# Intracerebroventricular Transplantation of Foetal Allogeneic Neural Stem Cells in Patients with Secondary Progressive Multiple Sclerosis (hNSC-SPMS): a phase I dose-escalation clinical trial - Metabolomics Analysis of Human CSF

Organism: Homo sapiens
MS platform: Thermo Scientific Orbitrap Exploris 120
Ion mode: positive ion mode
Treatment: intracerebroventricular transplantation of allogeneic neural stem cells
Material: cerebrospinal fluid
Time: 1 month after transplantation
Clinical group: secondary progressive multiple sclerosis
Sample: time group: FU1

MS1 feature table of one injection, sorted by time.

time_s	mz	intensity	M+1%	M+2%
228	175.4918	4.4e5	-	-
228	185.9970	4.1e5	-	-
228	406.2743	3.9e5	-	-
228	84.0809	3.9e5	-	-
228	101.0117	3.8e5	-	-
228	129.9790	3.5e5	-	-
228	794.6064	3.4e5	-	-
228	772.5859	3.3e5	-	-
228	299.8790	3.2e5	-	-
228	398.7507	2.9e5	-	-
228	143.9968	2.8e5	-	-
228	479.7236	2.8e5	-	-
228	415.7630	2.7e5	-	-
228	312.9432	2.6e5	-	-
228	224.9885	2.5e5	-	-
228	72.9371	2.3e5	-	-
228	119.0274	2.0e5	-	-
229	336.9097	8.9e5	-	-
229	132.0353	7.4e5	-	-
229	178.9907	6.5e5	-	-
229	413.7799	6.0e5	57	-
229	158.9861	5.7e5	-	-
229	102.5357	5.6e5	-	-
229	338.9064	4.9e5	-	-
229	112.5166	3.8e5	-	-
229	297.8799	3.8e5	-	-
229	108.5177	3.7e5	-	-
229	313.8937	2.9e5	-	-
229	103.0110	2.5e5	-	-
229	800.5522	2.5e5	-	-
229	270.1061	2.2e5	-	-
229	313.9289	2.1e5	-	-
229	155.9744	2.1e5	-	-
229	151.9497	9.1e5	-	-
229	434.3060	7.9e5	28	-
229	248.1476	6.5e5	-	-
229	114.5188	6.4e5	-	-
229	153.9485	6.0e5	-	-
229	405.7502	4.2e5	-	-
229	398.7619	4.0e5	-	-
229	184.4854	3.7e5	-	-
229	167.9634	3.4e5	-	-
229	95.0032	2.8e5	-	-
229	131.0223	2.6e5	-	-
229	104.0081	2.6e5	-	-
229	213.9462	2.5e5	-	-
229	811.6699	2.2e5	-	-
229	132.9551	2.1e5	-	-
229	484.2684	2.0e5	-	-
229	215.0081	1.9e5	-	-
229	611.1690	1.7e5	-	-
229	743.1936	1.7e5	-	-
229	117.9596	4.1e5	-	-
229	762.5922	4.0e5	-	-
229	444.7639	3.8e5	-	-
229	115.5164	3.0e5	-	-
229	121.9580	3.0e5	-	-
229	130.9583	2.9e5	-	-
229	119.5142	2.8e5	-	-
229	445.7719	2.6e5	-	-
229	166.9907	2.3e5	-	-
229	162.9844	2.0e5	-	-
230	126.9721	6.9e5	-	-
230	629.1955	5.6e5	-	-
230	107.5176	2.9e5	-	-
230	788.6104	2.8e5	-	-
230	357.3013	2.7e5	-	-
230	427.2975	2.3e5	-	-
230	165.9829	1.9e5	-	-
230	335.1669	1.8e5	-	-
230	147.9705	1.5e5	-	-
230	115.9642	8.6e5	-	-
230	555.1764	3.7e5	-	-
230	125.5296	2.7e5	-	-
230	137.0374	1.5e5	-	-
230	296.5380	2.9e5	-	-
230	184.9895	2.5e5	-	-
230	407.2751	1.4e5	-	-
230	259.0286	3.2e5	-	-
230	168.9987	1.9e5	-	-
230	369.3519	1.6e5	-	-
230	412.7664	1.6e5	-	-
231	105.5201	7.3e5	-	-
231	149.9880	4.5e5	-	-
231	108.0231	3.7e5	-	-
231	141.9950	3.1e5	-	-
231	163.9839	2.9e5	-	-
231	160.0055	1.8e5	-	-
231	272.2301	1.4e5	-	-
231	119.0294	5.9e5	-	-
231	668.1771	2.3e5	-	-
231	96.5150	1.7e5	-	-
231	299.6331	7.4e5	-	-
231	667.1770	3.0e5	-	-
231	274.6254	2.8e5	-	-
231	197.0008	1.6e5	-	-
231	114.0735	1.5e5	-	-
231	235.2056	1.1e5	-	-
231	111.0233	6.2e5	-	-
231	544.3401	4.5e5	-	-
231	251.9346	3.6e5	-	-
231	249.9390	3.5e5	-	-
231	520.3402	3.3e5	-	-
231	329.9188	3.1e5	-	-
231	261.8896	1.5e5	-	-
231	466.1284	1.3e5	-	-
232	150.0142	3.8e5	-	-
232	287.6331	3.6e5	-	-
232	83.0605	2.1e5	-	-
232	702.2142	1.9e5	-	-
232	595.1557	1.8e5	-	-
232	182.9619	1.8e5	-	-
232	282.2792	1.3e5	-	-
232	113.0295	2.0e5	-	-
232	119.5174	1.7e5	-	-
232	116.5243	6.9e5	-	-
232	173.0301	4.9e5	-	-
232	338.3419	1.5e5	-	-
232	115.5166	1.3e5	-	-
232	299.0618	1.3e5	-	-
233	107.5175	2.0e5	-	-
233	764.0896	1.8e5	-	-
233	160.9644	1.7e5	-	-
233	114.0663	1.6e5	-	-
233	835.8580	7.9e5	-	-
233	882.3538	3.4e5	-	-
233	98.0161	3.2e5	-	-
233	890.5157	3.0e5	-	-
233	862.4750	2.1e5	-	-
233	174.9534	4.6e5	-	-
233	955.1912	3.7e5	-	-
233	786.8065	2.9e5	-	-
233	955.3344	2.5e5	-	-
233	131.9299	2.2e5	-	-
233	99.5313	1.8e5	-	-
234	318.8867	5.2e5	-	-
234	786.8651	4.6e5	-	-
234	891.7799	4.0e5	-	-
234	835.7306	3.7e5	-	-
234	521.1356	3.6e5	-	-
234	203.0811	2.4e5	-	-
234	193.9891	1.8e5	-	-
234	834.9199	1.7e5	-	-
234	121.9580	1.6e5	-	-
234	786.9246	4.1e5	-	-
234	955.1197	3.6e5	-	-
234	99.5143	3.2e5	-	-
234	891.7123	2.7e5	-	-
234	882.2454	2.5e5	-	-
234	456.1682	2.3e5	-	-
234	249.5928	1.9e5	-	-
234	320.8838	1.8e5	-	-
234	90.5096	1.6e5	-	-
234	891.6454	3.6e5	-	-
234	829.6957	2.7e5	-	-
234	330.1628	1.7e5	-	-
234	520.1391	5.6e5	-	-
234	786.6313	3.7e5	-	-
234	247.9433	1.6e5	-	-
235	890.6464	3.6e5	-	-
235	954.1207	3.3e5	-	-
235	882.1868	2.6e5	-	-
235	834.7315	2.5e5	-	-
235	160.0056	1.5e5	-	-
235	891.5806	2.9e5	-	-
235	934.2580	2.8e5	-	-
235	156.9906	8.5e5	-	-
235	891.5120	6.6e5	-	-
235	537.1499	2.8e5	-	-
235	234.6336	2.0e5	-	-
235	287.9802	2.0e5	-	-
235	794.3701	1.8e5	-	-
235	98.0161	2.5e5	-	-
235	184.4854	1.9e5	-	-
236	891.4459	3.3e5	-	-
236	113.0295	1.6e5	-	-
236	635.1483	1.5e5	-	-
236	131.9299	1.3e5	-	-
237	797.2133	2.3e5	-	-
237	836.1705	2.2e5	-	-
237	147.9837	1.8e5	-	-
237	151.0353	1.3e5	-	-
237	113.5175	2.4e5	-	-
237	955.0477	1.7e5	-	-
237	327.2531	1.6e5	-	-
237	156.9906	7.2e5	-	-
237	786.6883	3.4e5	-	-
237	955.4077	2.3e5	-	-
237	160.9714	1.0e5	-	-
237	119.0295	4.0e5	-	-
237	248.1476	1.7e5	-	-
237	199.0294	1.4e5	-	-
237	279.2319	1.0e5	-	-
238	98.0160	3.1e5	-	-
238	834.9193	3.0e5	-	-
238	181.9957	1.6e5	-	-
238	111.5301	1.6e5	-	-
238	288.8919	1.3e5	-	-
238	259.8941	1.2e5	-	-
238	340.2847	1.5e5	-	-
238	282.9105	1.1e5	-	-
238	487.1099	9.8e4	-	-
238	112.5196	3.0e5	-	-
238	891.5789	3.0e5	-	-
238	594.1585	3.0e5	-	-
238	836.0439	2.8e5	-	-
238	835.7937	2.1e5	-	-
238	83.0605	1.6e5	-	-
238	110.5416	1.2e5	-	-
238	101.0117	1.1e5	-	-
238	169.0059	1.0e5	-	-
238	891.5128	2.3e5	-	-
238	119.5173	1.2e5	-	-
238	70.0126	1.1e5	-	-
238	703.2148	8.8e4	-	-
239	890.6474	2.7e5	-	-
239	271.9165	1.1e5	-	-
239	132.9748	9.7e4	-	-
239	98.0162	2.7e5	-	-
239	834.8567	1.9e5	-	-
239	94.5457	1.5e5	-	-
239	143.9590	1.2e5	-	-
239	407.8199	1.2e5	-	-
239	115.9642	6.6e5	-	-
239	156.9906	6.5e5	-	-
239	891.6463	3.6e5	-	-
239	835.9805	3.2e5	-	-
239	249.5928	1.5e5	-	-
239	78.5002	1.1e5	-	-
239	123.0405	9.7e4	-	-
239	411.0940	9.3e4	-	-
239	635.1479	8.9e4	-	-
239	213.9828	8.0e4	-	-
240	891.8461	1.7e5	-	-
240	78.9991	1.2e5	-	-
240	83.5359	8.8e4	-	-
240	834.9815	1.8e5	-	-
240	160.0055	1.8e5	-	-
240	303.2530	7.6e4	-	-
240	145.0353	3.5e5	-	-
240	112.5197	3.2e5	-	-
240	93.0043	2.3e5	-	-
240	338.3419	1.3e5	-	-
240	557.1741	1.1e5	-	-
240	114.9608	9.0e4	-	-
240	391.0913	8.7e4	-	-
240	190.0714	8.3e4	-	-
240	115.9642	7.1e5	-	-
240	890.4470	1.3e5	-	-
240	108.0231	1.3e5	-	-
240	297.0369	9.5e4	-	-
240	610.1847	9.4e4	-	-
241	156.9906	6.1e5	-	-
241	108.0151	3.0e5	-	-
241	114.5167	1.1e5	-	-
241	94.5469	9.3e4	-	-
241	333.5476	1.3e5	58	-
241	331.9152	1.1e5	-	-
241	119.5169	9.8e4	-	-
241	702.2141	1.8e5	-	-
241	89.0027	1.3e5	-	-
241	91.0276	9.9e4	-	-
241	277.8603	7.5e4	-	-
241	114.0173	3.1e5	-	-
241	203.0855	1.5e5	-	-
241	187.1264	9.8e4	-	-
241	94.0034	8.7e4	-	-
242	113.0294	1.2e5	-	-
242	99.5156	1.1e5	-	-
242	448.1175	1.1e5	-	-
242	119.5139	9.3e4	-	-
242	160.9709	8.4e4	-	-
242	243.1955	6.5e4	-	-
242	95.5019	1.2e5	-	-
242	267.2683	7.9e4	-	-
242	261.4651	6.4e4	-	-
242	343.2481	5.8e4	-	-
242	522.1367	8.2e4	-	-
242	741.1960	8.2e4	-	-
242	373.1047	8.1e4	-	-
242	168.4838	7.7e4	-	-
242	110.0084	6.4e4	-	-
243	119.5171	9.4e4	-	-
243	251.9346	7.7e4	-	-
243	224.9918	5.2e4	-	-
243	538.1501	9.2e4	-	-
243	125.5296	9.8e4	-	-
243	91.0087	9.2e4	-	-
243	217.0343	8.3e4	-	-
243	487.1099	7.6e4	-	-
243	119.0294	2.9e5	-	-
243	246.8624	8.8e4	-	-
244	299.9127	1.3e5	-	-
244	157.0132	9.0e4	-	-
244	191.0011	7.9e4	-	-
244	142.9912	6.6e4	-	-
244	295.8833	5.9e4	-	-
244	113.0711	5.3e4	-	-
244	611.1687	1.0e5	-	-
244	112.0216	7.4e4	-	-
244	109.5156	7.3e4	-	-
244	313.2375	5.8e4	-	-
244	537.1658	5.3e4	-	-
244	180.9898	5.8e5	23	-
244	96.9610	1.3e5	-	-
244	184.9609	7.8e4	-	-
244	98.5006	7.6e4	-	-
244	98.5226	6.9e4	-	-
244	110.5122	6.3e4	-	-
244	119.5356	5.9e4	-	-
244	114.0172	1.8e5	-	-
244	102.0095	1.3e5	-	-
244	539.1474	6.9e4	-	-
244	356.0693	6.7e4	-	-
244	184.9892	6.4e4	-	-
244	185.9890	6.2e4	-	-
244	130.9789	5.9e4	-	-
244	303.9042	5.0e4	-	-
245	118.0864	8.8e5	-	-
245	242.9825	2.5e5	-	-
245	165.9829	8.2e4	-	-
245	259.5288	7.0e4	-	-
245	267.2319	5.3e4	-	-
245	156.9758	1.1e5	-	-
245	132.0353	6.5e4	-	-
245	503.1080	6.2e4	-	-
245	263.2370	5.4e4	-	-
245	103.0086	7.1e4	-	-
245	69.4949	7.0e4	-	-
245	100.1123	5.6e4	-	-
245	147.9705	2.5e5	-	-
245	113.0295	1.1e5	-	-
245	160.9711	9.6e4	-	-
245	481.1577	8.6e4	-	-
246	98.0163	1.9e5	-	-
246	119.5280	1.3e5	-	-
246	131.0351	8.7e4	-	-
246	200.9908	6.9e4	-	-
246	187.0965	5.7e4	-	-
246	90.5074	6.1e5	-	-
246	119.0294	2.7e5	-	-
246	111.5220	6.0e5	-	-
246	156.9906	4.6e5	-	-
246	159.9648	1.5e5	-	-
246	92.5036	7.6e4	-	-
246	92.0144	6.3e4	-	-
246	320.8836	5.4e4	-	-
247	128.9509	1.8e5	-	-
247	173.9886	1.0e5	-	-
247	101.0111	7.9e4	-	-
247	94.0034	6.7e4	-	-
247	217.0033	6.5e4	-	-
247	172.9915	5.2e4	-	-
247	354.9320	5.2e4	-	-
247	234.9566	1.4e5	-	-
247	294.8629	8.0e4	-	-
247	200.9911	7.0e4	-	-
247	172.9961	5.9e4	-	-
247	196.9937	5.4e4	-	-
247	584.2052	5.2e4	-	-
247	119.0295	2.6e5	-	-
247	113.0295	1.3e5	-	-
247	143.9968	7.4e4	-	-
247	160.9718	7.2e4	-	-
247	191.0013	7.1e4	-	-
247	596.1561	5.6e4	-	-
247	101.0117	9.9e4	-	-
248	248.1477	6.0e4	-	-
248	117.9348	5.8e4	-	-
248	375.0949	5.1e4	-	-
248	83.0388	5.0e4	-	-
248	204.9668	1.5e5	-	-
248	181.9957	8.1e4	-	-
248	98.5012	5.3e4	-	-
248	596.1382	5.3e4	-	-
248	304.8916	2.6e5	-	-
248	197.9925	8.0e4	-	-
248	300.5554	7.4e4	-	-
248	259.5284	7.1e4	-	-
248	271.9165	6.9e4	-	-
248	120.5257	5.5e4	-	-
248	258.8862	5.3e4	-	-
248	156.9660	2.4e5	-	-
248	155.9871	6.5e4	-	-
248	211.9406	5.2e4	-	-
249	176.9719	6.8e5	-	-
249	227.9828	1.3e5	-	-
249	221.0346	9.2e4	-	-
249	111.9846	5.1e4	-	-
249	333.2909	6.5e4	-	-
249	103.0087	5.6e4	-	-
250	114.0170	1.2e5	-	-
250	155.9871	6.6e4	-	-
250	105.9538	5.7e4	-	-
250	150.9958	5.6e4	-	-
250	357.0671	5.1e4	-	-
250	119.5174	1.1e5	-	-
250	159.9620	1.0e5	-	-
250	169.9976	8.1e4	-	-
250	184.9855	5.0e5	-	-
